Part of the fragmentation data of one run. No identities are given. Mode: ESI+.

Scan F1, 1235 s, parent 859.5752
859.574 100
858.557 1

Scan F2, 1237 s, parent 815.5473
815.548 100

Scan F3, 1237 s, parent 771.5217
771.522 100
769.674 2
769.482 1
393.296 2
329.242 2
199.133 1
194.995 1
180.980 1
179.001 5
164.986 2

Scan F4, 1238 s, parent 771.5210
771.522 100
769.674 3
393.297 1
329.243 2
283.264 1
199.135 1
179.001 5
164.985 2

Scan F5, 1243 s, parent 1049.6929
1049.695 100
878.589 1
877.585 2
794.460 1
793.456 2
621.346 1
284.267 1
283.264 1
199.132 1

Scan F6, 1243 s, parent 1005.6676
1005.669 100
834.562 1
833.557 1
749.428 1
284.267 1
283.263 1
199.133 1

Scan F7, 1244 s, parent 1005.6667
1005.667 100
833.559 1
749.428 1
283.264 1
199.133 1

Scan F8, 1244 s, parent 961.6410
961.641 100
789.529 1
705.401 1
199.133 1

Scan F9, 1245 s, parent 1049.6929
1049.694 100
878.587 1
877.585 2
794.458 1
793.453 2
621.344 1
283.263 1
199.133 1

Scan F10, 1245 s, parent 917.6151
917.616 100
661.377 1
199.133 1

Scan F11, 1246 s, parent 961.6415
961.642 100
789.532 1
705.403 1
284.267 1
283.263 1
199.134 1

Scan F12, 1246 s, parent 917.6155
917.616 100
745.506 1
661.376 1
199.133 1

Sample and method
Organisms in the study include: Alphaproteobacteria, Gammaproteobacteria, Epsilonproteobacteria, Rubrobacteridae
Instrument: maXis
Method: C18 reversed phase, positive ESI, maXis QToF
Material: bacterial cells
Extract: acetone extract of biomass
Dataset: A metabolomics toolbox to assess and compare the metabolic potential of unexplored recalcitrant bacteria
